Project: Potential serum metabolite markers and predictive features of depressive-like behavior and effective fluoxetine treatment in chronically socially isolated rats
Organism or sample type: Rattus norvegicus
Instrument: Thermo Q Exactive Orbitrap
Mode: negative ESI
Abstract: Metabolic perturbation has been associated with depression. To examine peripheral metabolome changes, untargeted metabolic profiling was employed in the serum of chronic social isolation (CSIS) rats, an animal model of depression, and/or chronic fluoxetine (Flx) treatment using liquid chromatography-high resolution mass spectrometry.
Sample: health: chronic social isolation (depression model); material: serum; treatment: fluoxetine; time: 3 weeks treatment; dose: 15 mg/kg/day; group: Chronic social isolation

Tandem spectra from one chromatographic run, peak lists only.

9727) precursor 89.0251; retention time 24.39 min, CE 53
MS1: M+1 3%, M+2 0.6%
71.0138:3 87.0093:2 89.0250:100

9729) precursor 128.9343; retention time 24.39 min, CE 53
84.9439:100 121.6708:67

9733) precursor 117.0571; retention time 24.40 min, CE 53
97.0809:57 99.9266:100 117.0569:60

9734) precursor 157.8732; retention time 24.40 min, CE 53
50.6063:11 50.6649:14 57.9756:100 63.8696:16 65.3647:13 74.8164:14 79.6219:15 125.1796:14 126.4909:15 129.6530:16 157.8728:25

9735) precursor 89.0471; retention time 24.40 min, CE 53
71.0139:100 72.9932:21 87.0093:79

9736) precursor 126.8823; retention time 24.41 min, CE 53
73.1045:13 82.9466:100 91.9766:15 114.9242:14

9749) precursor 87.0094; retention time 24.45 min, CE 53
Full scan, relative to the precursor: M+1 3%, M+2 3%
50.2257:26 78.8104:37 83.6215:31 87.0093:100

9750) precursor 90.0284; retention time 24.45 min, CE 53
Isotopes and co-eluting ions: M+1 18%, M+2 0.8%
51.1180:4 82.2701:5 90.0285:100

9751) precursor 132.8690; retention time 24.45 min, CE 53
51.9082:7 52.0651:10 54.8234:8 69.5414:9 79.4816:9 84.2737:8 95.2826:9 132.8694:100

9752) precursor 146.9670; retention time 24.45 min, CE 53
61.9883:100 73.0470:3 87.9261:5 102.9498:5 130.8825:4

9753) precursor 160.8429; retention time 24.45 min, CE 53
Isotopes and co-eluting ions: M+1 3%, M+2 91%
52.9375:9 54.3914:10 55.7353:8 56.0882:9 59.7466:9 61.8441:10 64.6703:11 72.4793:10 112.3343:11 160.8429:100

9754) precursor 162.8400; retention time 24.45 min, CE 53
108.3522:11 145.1265:10 162.8404:100

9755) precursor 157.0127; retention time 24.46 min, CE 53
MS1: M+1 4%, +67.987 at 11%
68.3792:16 71.3668:16 74.9960:14 86.3440:18 89.0250:100

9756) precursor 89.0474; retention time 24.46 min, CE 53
71.0139:100 87.0094:65

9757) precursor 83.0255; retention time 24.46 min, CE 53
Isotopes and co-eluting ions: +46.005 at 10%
50.3894:34 57.1598:33 58.9777:37 83.0255:100

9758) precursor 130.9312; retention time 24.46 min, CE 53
57.0841:47 65.0502:54 74.9944:66 85.0665:100

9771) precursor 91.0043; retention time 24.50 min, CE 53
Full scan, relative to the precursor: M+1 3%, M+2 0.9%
63.4292:100 71.8753:95

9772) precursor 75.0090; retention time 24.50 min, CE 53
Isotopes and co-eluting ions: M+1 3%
62.3046:9 66.5527:7 70.0270:7 70.9674:8 75.0090:100

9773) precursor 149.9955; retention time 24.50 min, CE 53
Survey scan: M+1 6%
51.8134:66 65.2081:67 96.0521:80 122.1714:83 138.2269:100 144.2469:76

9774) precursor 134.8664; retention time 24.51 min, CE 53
75.2741:6 88.6914:7 134.8668:100

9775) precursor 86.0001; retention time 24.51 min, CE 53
51.7260:35 59.5524:42 59.7817:44 86.0002:100

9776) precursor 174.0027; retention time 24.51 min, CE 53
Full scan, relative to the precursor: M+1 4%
56.0707:7 58.7436:7 58.8426:7 61.9883:100 91.9731:12

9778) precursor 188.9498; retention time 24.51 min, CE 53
52.9571:54 87.0093:59 95.1300:61 144.9606:100

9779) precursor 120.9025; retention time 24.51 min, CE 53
52.1164:81 64.3004:84 66.1028:85 99.9354:100

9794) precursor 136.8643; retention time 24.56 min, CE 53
51.1352:15 51.4586:17 51.8828:18 55.6620:17 59.4721:16 63.5776:20 65.7049:20 73.3744:19 77.2630:19 78.5298:19 89.5323:20 93.0352:100 117.8880:19 129.7208:19 134.3206:21 136.8641:87

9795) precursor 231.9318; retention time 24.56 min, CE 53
74.7935:100 110.9735:98

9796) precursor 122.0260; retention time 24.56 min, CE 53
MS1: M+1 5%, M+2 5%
61.9883:82 94.0306:100 104.9767:52 118.0336:53 122.0260:61

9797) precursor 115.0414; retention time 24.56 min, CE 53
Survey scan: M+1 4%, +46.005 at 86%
50.6156:68 58.9563:99 60.1873:89 72.7978:81 85.1219:92 91.9751:100

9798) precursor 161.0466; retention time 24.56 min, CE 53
76.8106:88 91.9735:84 107.4135:92 136.7110:100

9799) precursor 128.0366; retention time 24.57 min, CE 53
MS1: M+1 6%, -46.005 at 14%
66.9979:76 91.9735:92 101.1078:82 128.0376:100
